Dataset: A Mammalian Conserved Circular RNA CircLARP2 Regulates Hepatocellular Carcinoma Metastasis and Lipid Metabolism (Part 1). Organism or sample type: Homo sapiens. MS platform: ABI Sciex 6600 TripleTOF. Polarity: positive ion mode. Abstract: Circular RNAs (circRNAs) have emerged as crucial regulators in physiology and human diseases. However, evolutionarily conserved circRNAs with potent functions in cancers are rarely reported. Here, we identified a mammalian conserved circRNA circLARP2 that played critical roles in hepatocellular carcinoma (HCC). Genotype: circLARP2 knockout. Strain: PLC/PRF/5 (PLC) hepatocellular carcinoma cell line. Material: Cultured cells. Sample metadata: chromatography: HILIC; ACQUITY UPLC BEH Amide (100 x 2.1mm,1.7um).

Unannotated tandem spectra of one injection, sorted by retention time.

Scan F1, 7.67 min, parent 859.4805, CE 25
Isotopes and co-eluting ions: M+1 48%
peak_mz	rel_int
859.472	24
791.478	16
521.203	11
503.186	100
475.213	27
457.200	6
367.194	12
184.073	13

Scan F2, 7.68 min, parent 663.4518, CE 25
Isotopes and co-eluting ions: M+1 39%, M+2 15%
peak_mz	rel_int
663.456	8
607.389	33
551.327	54
495.265	74
439.202	13
185.076	11
184.073	100

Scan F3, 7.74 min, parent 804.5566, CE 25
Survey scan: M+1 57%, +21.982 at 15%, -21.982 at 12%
peak_mz	rel_int
804.551	5
340.292	5
339.289	6
184.073	100
86.097	4

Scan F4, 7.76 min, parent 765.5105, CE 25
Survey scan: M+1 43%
peak_mz	rel_int
697.523	84
638.450	100
514.458	80
484.448	4
292.040	8
274.029	6
184.073	17
146.981	10
86.097	17

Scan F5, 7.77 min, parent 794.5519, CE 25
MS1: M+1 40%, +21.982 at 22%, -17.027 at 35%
peak_mz	rel_int
222.088	6
184.073	100
86.097	5

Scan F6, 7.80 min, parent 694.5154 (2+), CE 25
peak_mz	rel_int
838.483	15
837.481	56
778.409	6
694.516	100
665.480	19
664.979	29
654.414	9
493.480	8
492.477	39
475.469	7
474.466	36
449.283	5
448.781	17
280.263	6
252.232	6
184.073	14
104.107	4
86.097	18

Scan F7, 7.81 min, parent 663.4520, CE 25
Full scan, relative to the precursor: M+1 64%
peak_mz	rel_int
663.443	13
607.390	44
551.327	73
495.265	100
439.202	20
185.076	12
184.073	79

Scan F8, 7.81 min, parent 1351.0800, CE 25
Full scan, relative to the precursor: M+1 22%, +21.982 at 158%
peak_mz	rel_int
676.545	5
675.543	5
185.076	7
184.073	100

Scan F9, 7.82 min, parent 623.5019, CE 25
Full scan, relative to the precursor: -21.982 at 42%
peak_mz	rel_int
623.503	100
313.273	8
184.073	8
145.101	7
133.101	8
131.085	13
119.085	11
117.070	9
109.101	13
107.086	8
105.070	11
95.086	25
93.070	14
91.055	17
85.102	9
83.086	9
81.070	20
79.055	11

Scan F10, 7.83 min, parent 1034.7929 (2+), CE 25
peak_mz	rel_int
699.533	5
698.527	40
697.524	100
639.454	30
638.450	81
515.462	17
514.458	49
184.073	4
146.981	7
86.097	14

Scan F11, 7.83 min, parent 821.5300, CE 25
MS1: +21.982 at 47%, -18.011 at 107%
peak_mz	rel_int
785.511	5
385.273	35
339.289	100
311.236	14
293.226	10
269.226	5
228.036	4
206.055	5
185.076	6
184.073	53
168.964	9
104.107	4
95.086	5
86.097	8
81.070	4

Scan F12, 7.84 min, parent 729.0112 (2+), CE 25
peak_mz	rel_int
185.076	4
184.073	100

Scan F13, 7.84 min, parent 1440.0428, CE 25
peak_mz	rel_int
1372.063	9
697.524	100
638.450	76
514.458	43
184.073	4
146.982	5
104.107	7
86.096	15

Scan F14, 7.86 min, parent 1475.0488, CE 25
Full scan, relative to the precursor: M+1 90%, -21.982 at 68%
peak_mz	rel_int
1475.048	5
800.518	60
741.445	34
698.526	6
697.524	97
639.453	7
638.450	100
617.452	50
595.467	5
515.462	4
514.458	76
198.089	7
184.073	5
146.981	19
104.107	7
86.096	30

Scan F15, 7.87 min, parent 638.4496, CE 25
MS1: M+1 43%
peak_mz	rel_int
638.450	55
514.458	100
146.981	17

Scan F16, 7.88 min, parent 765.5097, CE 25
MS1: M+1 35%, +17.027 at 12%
peak_mz	rel_int
697.524	89
638.450	100
514.458	79
484.446	4
292.040	9
274.029	5
184.073	15
146.981	12
86.097	16

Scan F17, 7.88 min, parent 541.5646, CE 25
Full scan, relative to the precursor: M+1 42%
peak_mz	rel_int
541.566	68
312.325	85
284.294	100
256.263	89

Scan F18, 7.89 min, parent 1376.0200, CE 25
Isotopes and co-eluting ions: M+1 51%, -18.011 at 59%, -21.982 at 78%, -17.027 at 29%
peak_mz	rel_int
1376.026	18
701.491	64
700.487	68
698.527	100
697.524	98
642.417	24
641.413	29
639.454	85
638.450	100
518.424	17
517.421	26
515.462	57
514.459	76
496.442	8
495.439	12
198.089	12
146.981	56
86.097	45

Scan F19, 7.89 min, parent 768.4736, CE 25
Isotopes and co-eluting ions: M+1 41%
peak_mz	rel_int
700.487	100
641.413	43
517.422	38
495.439	19
184.073	12
146.981	46
86.097	12

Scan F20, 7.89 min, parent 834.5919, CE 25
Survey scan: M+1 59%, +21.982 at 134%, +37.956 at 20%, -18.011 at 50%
peak_mz	rel_int
816.581	19
700.489	5
698.526	6
639.457	6
492.477	64
474.466	17
462.466	5
340.035	6
282.279	10
264.268	90
254.247	5
252.268	6
236.237	53
224.236	5
185.076	6
184.073	100
146.981	6
86.097	8

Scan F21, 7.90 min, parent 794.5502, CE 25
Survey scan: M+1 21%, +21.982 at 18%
peak_mz	rel_int
222.089	7
184.073	100
86.097	5

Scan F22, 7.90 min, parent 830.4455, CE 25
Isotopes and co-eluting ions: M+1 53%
peak_mz	rel_int
771.494	12
762.457	100
716.452	37
700.487	52
657.382	6
647.506	13
641.414	30
534.249	26
517.422	28
495.440	31
450.297	48
268.025	4
184.073	98
146.981	38
86.097	24

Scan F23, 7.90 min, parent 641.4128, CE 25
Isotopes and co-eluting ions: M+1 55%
peak_mz	rel_int
641.413	24
517.421	52
495.440	34
211.205	5
146.981	100

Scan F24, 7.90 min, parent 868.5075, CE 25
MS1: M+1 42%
peak_mz	rel_int
800.518	87
741.445	60
700.486	8
617.452	100
595.469	12
184.073	38
146.982	32
104.107	5
86.097	23

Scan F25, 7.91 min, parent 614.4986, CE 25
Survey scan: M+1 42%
peak_mz	rel_int
614.498	100
312.325	32

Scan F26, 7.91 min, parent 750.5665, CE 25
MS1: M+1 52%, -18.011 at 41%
peak_mz	rel_int
691.430	6
567.437	12
184.073	100
146.981	7
86.097	6

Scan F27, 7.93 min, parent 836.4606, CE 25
peak_mz	rel_int
836.452	9
777.546	5
700.487	100
653.548	8
641.414	46
517.421	42
495.440	20
494.483	9
493.477	7
450.299	7
314.035	19
265.270	9
264.268	13
237.240	7
236.237	9
184.073	90
146.981	58
86.097	21

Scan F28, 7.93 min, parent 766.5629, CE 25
peak_mz	rel_int
238.083	6
184.073	100
86.097	5

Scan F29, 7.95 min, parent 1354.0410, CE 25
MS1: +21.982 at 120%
peak_mz	rel_int
679.511	5
678.506	4
185.077	7
184.073	100
104.107	4
86.097	6

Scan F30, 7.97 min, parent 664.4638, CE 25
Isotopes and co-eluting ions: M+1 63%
peak_mz	rel_int
664.466	51
540.474	100
146.981	15

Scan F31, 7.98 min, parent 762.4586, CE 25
peak_mz	rel_int
716.453	15
657.379	4
550.329	5
534.249	11
495.440	8
450.297	20
184.073	100
86.097	11

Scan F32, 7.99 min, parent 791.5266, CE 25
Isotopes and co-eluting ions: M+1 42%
peak_mz	rel_int
723.539	91
664.466	99
540.474	100
510.464	6
463.220	7
435.188	7
292.040	8
274.029	5
184.073	30
146.982	11
86.097	17

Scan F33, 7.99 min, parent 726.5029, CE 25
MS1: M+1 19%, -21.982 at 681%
peak_mz	rel_int
726.512	65
667.460	63
666.474	13
543.486	28
543.438	44
542.481	24
541.478	18
521.455	25
184.073	100
146.981	81
86.097	32

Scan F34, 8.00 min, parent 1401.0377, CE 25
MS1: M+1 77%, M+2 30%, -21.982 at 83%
peak_mz	rel_int
1401.041	9
723.539	100
700.487	66
664.466	91
641.413	26
540.474	80
517.422	23
495.440	9
198.089	7
184.073	5
146.981	29
86.097	23

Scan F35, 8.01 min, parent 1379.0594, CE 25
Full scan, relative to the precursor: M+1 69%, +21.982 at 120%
peak_mz	rel_int
678.506	9
184.073	100
86.097	4

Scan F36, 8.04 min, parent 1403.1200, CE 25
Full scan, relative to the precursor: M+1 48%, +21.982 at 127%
peak_mz	rel_int
702.567	5
701.568	4
185.076	7
184.073	100

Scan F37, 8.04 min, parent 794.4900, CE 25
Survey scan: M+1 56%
peak_mz	rel_int
726.503	54
667.429	26
543.436	26
521.455	11
222.088	5
184.073	100
146.981	25
86.097	12

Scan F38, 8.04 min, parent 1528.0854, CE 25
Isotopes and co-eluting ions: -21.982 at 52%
peak_mz	rel_int
1528.087	7
827.538	54
826.534	46
768.464	28
767.460	30
724.543	75
723.539	100
665.470	67
664.466	99
644.471	42
643.468	48
541.477	58
540.474	97
198.089	13
184.073	19
146.981	32
104.107	9
86.097	46

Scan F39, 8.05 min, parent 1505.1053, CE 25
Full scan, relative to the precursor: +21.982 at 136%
peak_mz	rel_int
804.552	9
701.569	4
184.073	100
86.097	7

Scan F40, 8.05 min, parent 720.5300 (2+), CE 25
peak_mz	rel_int
864.499	14
863.497	51
804.423	5
720.531	100
691.496	17
690.994	27
680.430	7
519.494	7
518.492	36
501.485	7
500.482	36
462.290	6
461.789	17
280.263	8
262.252	5
185.076	7
184.073	63
86.097	18

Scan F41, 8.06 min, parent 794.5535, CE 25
peak_mz	rel_int
726.503	85
667.429	42
543.437	43
521.456	18
222.088	5
185.077	4
184.073	100
146.981	40
86.097	17

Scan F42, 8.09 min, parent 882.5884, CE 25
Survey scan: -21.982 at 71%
peak_mz	rel_int
882.589	100
726.502	1
720.542	1
586.240	1
305.979	1
283.018	3
186.077	1
185.077	3
184.073	17
86.097	1

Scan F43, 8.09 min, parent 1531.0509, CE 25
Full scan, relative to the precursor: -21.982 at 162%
peak_mz	rel_int
827.537	69
826.535	55
768.464	40
767.461	43
727.506	70
726.503	91
723.540	38
668.434	32
667.430	47
664.466	39
644.471	65
643.468	67
544.441	33
543.437	56
540.473	32
184.073	30
146.981	100
86.097	66

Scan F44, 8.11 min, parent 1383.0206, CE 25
peak_mz	rel_int
1091.705	20
1090.703	8
705.524	7
704.520	7
679.509	7
678.506	7
185.077	8
184.073	100
86.097	4

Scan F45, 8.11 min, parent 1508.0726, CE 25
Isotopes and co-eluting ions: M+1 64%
peak_mz	rel_int
804.553	11
726.503	4
704.521	11
184.073	100
86.097	6

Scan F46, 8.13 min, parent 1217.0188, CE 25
peak_mz	rel_int
726.506	7
705.523	13
704.523	13
185.076	8
184.073	100
146.981	6
86.097	7

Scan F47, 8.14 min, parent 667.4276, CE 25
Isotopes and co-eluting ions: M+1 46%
peak_mz	rel_int
667.429	29
543.437	71
521.455	31
184.073	4
146.981	100

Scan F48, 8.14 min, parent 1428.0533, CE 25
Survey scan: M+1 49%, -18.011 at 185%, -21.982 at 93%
peak_mz	rel_int
1428.058	17
727.506	61
726.503	68
724.542	100
723.539	95
668.433	22
667.429	28
665.470	77
664.466	90
544.440	21
543.437	31
541.478	63
540.474	82
522.458	9
521.455	12
198.088	16
146.981	52
86.097	44

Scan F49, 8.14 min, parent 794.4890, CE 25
peak_mz	rel_int
726.503	37
667.429	18
543.437	18
521.455	7
222.089	6
185.076	5
184.073	100
146.981	17
86.097	9

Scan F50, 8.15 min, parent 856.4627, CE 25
peak_mz	rel_int
856.465	19
788.473	35
769.478	6
742.467	13
726.503	18
671.500	39
667.430	11
649.518	14
560.265	7
543.438	11
521.455	11
476.313	8
450.297	9
207.998	100
184.073	49
146.981	12
120.966	16
86.097	9

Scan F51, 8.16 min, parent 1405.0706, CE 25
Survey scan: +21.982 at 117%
peak_mz	rel_int
704.521	10
701.566	5
184.073	100

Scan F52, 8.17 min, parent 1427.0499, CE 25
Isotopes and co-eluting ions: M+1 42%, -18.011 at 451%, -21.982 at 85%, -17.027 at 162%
peak_mz	rel_int
1427.058	9
726.503	69
723.539	100
667.429	26
664.465	90
543.436	29
540.474	79
521.458	11
198.088	9
184.073	10
146.981	30
86.097	28

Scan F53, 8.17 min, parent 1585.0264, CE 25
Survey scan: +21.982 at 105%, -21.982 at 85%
peak_mz	rel_int
728.509	4
727.506	10
726.503	100
668.434	5
667.430	50
544.442	5
543.437	50
521.456	17
184.073	21
146.981	48
86.097	19

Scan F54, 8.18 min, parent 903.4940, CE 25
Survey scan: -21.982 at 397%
peak_mz	rel_int
903.494	75
626.521	4
305.000	5
286.990	100

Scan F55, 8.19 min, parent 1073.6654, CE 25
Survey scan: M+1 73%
peak_mz	rel_int
1073.668	100
870.589	6
568.179	1

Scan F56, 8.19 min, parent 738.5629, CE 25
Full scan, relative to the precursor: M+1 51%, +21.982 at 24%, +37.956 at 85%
peak_mz	rel_int
738.559	8
184.073	100

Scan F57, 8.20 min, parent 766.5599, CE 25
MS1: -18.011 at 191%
peak_mz	rel_int
238.083	14
224.104	8
184.073	100
86.097	4

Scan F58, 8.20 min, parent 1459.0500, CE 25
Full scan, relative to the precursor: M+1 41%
peak_mz	rel_int
1459.054	5
755.539	6
754.536	6
705.524	6
704.522	6
185.076	6
184.073	100
86.097	4

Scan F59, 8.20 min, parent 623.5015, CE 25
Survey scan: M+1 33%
peak_mz	rel_int
623.497	100
239.236	8
184.073	11
145.101	9
131.085	16
123.117	8
119.086	13
117.070	11
109.101	14
107.086	9
105.070	11
95.086	27
93.070	14
91.054	18
85.101	12
83.086	10
81.070	21
79.055	14

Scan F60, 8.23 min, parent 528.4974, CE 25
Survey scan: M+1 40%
peak_mz	rel_int
528.497	39
283.262	100

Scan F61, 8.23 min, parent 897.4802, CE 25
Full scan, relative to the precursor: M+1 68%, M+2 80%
peak_mz	rel_int
897.478	100
753.431	4
659.255	3
641.242	2
611.250	3
593.237	3
585.212	3
567.203	3
497.199	2
479.186	8
449.196	8
399.220	7
361.272	3
343.194	41
316.993	4
313.273	26
298.990	21
184.073	3

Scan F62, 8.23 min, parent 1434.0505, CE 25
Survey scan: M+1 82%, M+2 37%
peak_mz	rel_int
730.537	12
704.521	11
184.073	100

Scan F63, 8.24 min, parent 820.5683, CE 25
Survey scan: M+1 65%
peak_mz	rel_int
752.518	20
693.444	10
569.452	13
184.073	100
146.981	10
86.097	7

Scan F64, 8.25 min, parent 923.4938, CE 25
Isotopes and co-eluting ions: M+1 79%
peak_mz	rel_int
923.494	100
779.449	4
659.251	3
641.237	3
637.266	3
585.210	3
567.201	3
479.186	9
475.212	15
457.201	4
399.219	6
361.273	3
343.194	38
339.289	21
339.222	4
321.210	3
316.994	6
298.990	26

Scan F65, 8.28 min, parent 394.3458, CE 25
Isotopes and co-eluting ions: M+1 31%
peak_mz	rel_int
394.346	100

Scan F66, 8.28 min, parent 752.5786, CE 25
peak_mz	rel_int
693.445	64
569.453	100
547.471	35
439.222	6
237.221	4
184.073	53
146.981	99
86.097	30

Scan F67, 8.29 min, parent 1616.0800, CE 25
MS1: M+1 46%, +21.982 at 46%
peak_mz	rel_int
731.539	11
730.537	12
185.076	6
184.073	100

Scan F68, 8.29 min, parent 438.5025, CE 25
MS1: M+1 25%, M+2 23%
peak_mz	rel_int
438.502	100

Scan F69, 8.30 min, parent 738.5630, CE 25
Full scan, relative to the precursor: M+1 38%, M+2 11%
peak_mz	rel_int
738.561	8
184.073	100

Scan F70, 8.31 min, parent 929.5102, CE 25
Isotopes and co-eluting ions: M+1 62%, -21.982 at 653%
peak_mz	rel_int
929.510	77
305.000	4
286.990	100

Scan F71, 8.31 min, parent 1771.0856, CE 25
peak_mz	rel_int
626.521	77
625.518	100
340.292	17
339.289	61
269.226	4
265.252	6
203.179	8
133.101	4
121.101	5
119.086	6
109.101	5
95.086	9
93.070	4
91.055	5
81.070	7

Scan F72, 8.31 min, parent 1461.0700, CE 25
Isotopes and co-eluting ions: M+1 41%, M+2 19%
peak_mz	rel_int
1461.070	4
731.540	13
730.537	12
185.076	7
184.073	100

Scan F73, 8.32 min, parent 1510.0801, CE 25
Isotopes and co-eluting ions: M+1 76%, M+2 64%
peak_mz	rel_int
780.552	10
730.537	10
184.073	100

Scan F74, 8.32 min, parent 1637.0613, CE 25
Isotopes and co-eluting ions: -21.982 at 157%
peak_mz	rel_int
752.518	100
693.445	48
569.452	52
547.471	15
184.073	10
146.981	37
86.097	13
